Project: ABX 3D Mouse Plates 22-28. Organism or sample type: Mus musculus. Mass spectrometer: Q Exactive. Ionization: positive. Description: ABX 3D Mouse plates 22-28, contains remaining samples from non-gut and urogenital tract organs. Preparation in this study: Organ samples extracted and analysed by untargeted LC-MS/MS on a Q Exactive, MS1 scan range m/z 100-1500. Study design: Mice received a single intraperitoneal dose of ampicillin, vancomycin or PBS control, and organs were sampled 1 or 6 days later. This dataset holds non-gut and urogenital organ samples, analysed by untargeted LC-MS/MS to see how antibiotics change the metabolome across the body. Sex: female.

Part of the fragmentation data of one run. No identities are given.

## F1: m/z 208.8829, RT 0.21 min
60.8971:52 78.1134:54 84.9598:79 96.0318:49 137.0136:94 142.0505:53 149.0600:131 150.9138:84 173.9037:67 177.0450:715 180.8880:62 184.9200:218 184.9695:74 185.9274:479 186.9198:203 186.9347:97 189.0445:64 191.0603:118 195.7977:62 202.9310:101 203.9384:999 206.0712:378 207.0750:65

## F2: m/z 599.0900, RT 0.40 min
198.9676:56 216.9782:785 331.0096:57 335.0058:999 336.0087:59 467.0476:200

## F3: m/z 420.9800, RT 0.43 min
76.0218:97 130.0498:51 144.0114:53 162.0221:208 179.0479:419 193.9216:47 233.0588:55 288.9415:999 306.9518:197 331.3774:51

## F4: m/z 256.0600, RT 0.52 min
84.9600:40 107.0491:44 132.0115:54 135.0439:59 149.0056:999 151.0629:132 152.0708:261 167.0162:752 193.0323:51 210.0583:41 232.9269:46 256.0639:264

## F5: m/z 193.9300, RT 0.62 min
58.0656:145 135.0440:463 170.9140:602 188.9246:999 193.9300:861

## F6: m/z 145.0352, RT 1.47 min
62.9295:149 84.9598:110 97.0077:59 103.9556:139 104.0084:47 121.9662:869 122.0192:999

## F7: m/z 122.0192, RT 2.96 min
60.9868:35 62.9295:137 72.9374:86 78.9972:55 79.0180:9 80.9306:20 80.9451:31 90.9475:38 97.0077:202 99.0032:37 100.0242:59 103.9555:26 104.0088:45 113.9637:9 116.9662:46 120.0235:19 122.0192:999

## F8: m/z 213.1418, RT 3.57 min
88.0757:17 129.0479:263 131.0274:69 131.9299:37 145.0428:383 149.9401:41 179.0996:67 190.9214:17 195.1312:211 197.1102:116 213.1418:999

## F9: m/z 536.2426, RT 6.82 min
195.9453:198 213.9563:999 226.9409:96 269.9815:498 536.2432:78

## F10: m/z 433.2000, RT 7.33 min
112.9997:322 169.0261:999 359.1675:106 360.1713:72

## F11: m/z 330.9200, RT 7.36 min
153.0045:373 155.0192:120 171.0141:999 172.0128:62 193.1788:53 221.1016:79 223.1194:67 226.8783:240 239.1131:417 244.8874:106 266.8741:364 271.0888:58 284.8830:217

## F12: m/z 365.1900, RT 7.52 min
279.1042:160 281.1196:301 283.1353:115 299.1311:153 301.1462:999 302.1487:57 319.1572:539 324.1635:47

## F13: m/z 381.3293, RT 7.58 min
78.6119:42 85.2204:40 94.3510:39 99.6034:41 102.5230:41 129.0477:222 145.0428:213 147.3806:44 169.3209:43 257.5999:47 381.3299:999

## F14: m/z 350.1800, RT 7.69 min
72.9376:79 305.1194:96 307.1343:417 309.1508:999 310.1541:81 327.1620:596

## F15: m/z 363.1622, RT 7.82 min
132.9957:493 142.9800:523 144.9953:302 155.0160:210 156.9962:181 159.0114:411 167.0166:173 168.9956:244 171.0115:318 172.9905:306 173.0271:257 176.9853:642 179.0161:240 181.0308:163 183.0107:193 184.9906:210 185.0260:238 187.0060:554 191.0009:991 193.0316:233 201.0219:275 203.0006:337 205.0161:387 207.0479:179 209.0635:169 211.0065:292 213.0217:510 225.0218:490 227.0372:427 229.0168:174 231.0321:817 237.0222:171 251.0377:226 265.0525:287 267.0678:307 363.1626:999

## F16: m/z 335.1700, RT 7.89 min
55.9348:42 67.0546:15 70.9579:33 72.9374:73 90.9476:38 128.9632:18 237.0569:53 243.0676:14 255.0674:52 281.0979:33 283.1134:48 329.1186:38 331.1345:75 332.1371:13 333.1510:299 335.1665:999

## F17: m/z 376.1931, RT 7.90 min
72.9377:46 331.1350:65 333.1516:216 335.1667:999 336.1695:129

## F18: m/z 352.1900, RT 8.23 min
307.1354:219 309.1507:379 311.1667:245 327.1608:204 329.1771:999 330.1803:55 347.1877:196

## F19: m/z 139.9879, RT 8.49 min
57.9353:168 74.0967:71 98.9613:93 116.9719:999 139.9879:50

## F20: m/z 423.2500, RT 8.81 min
116.9720:270 116.9847:226 131.0004:235 140.0012:55 145.0160:272 153.0212:63 155.0363:63 157.0159:159 158.9949:346 159.0317:54 167.0364:132 169.0517:73 170.9952:228 173.0109:499 174.9900:826 177.0057:523 181.0526:237 185.0105:241 187.0262:262 189.0056:880 191.0212:159 195.0677:170 199.0263:168 201.0405:50 203.0215:305 209.0839:61 217.0374:73 223.0989:64 237.1143:62 341.1991:618 358.2118:120 359.2091:999 360.2120:143 377.2198:393 382.2263:52 395.2299:52

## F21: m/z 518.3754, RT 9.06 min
68.9519:49 86.9768:48 152.8687:58 153.9640:55 305.1309:310 361.1922:999 395.3239:74 403.7147:59 417.2580:422 473.3175:358

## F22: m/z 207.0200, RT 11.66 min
115.9641:999 116.9722:42 133.9745:206 165.9913:67 184.0015:122
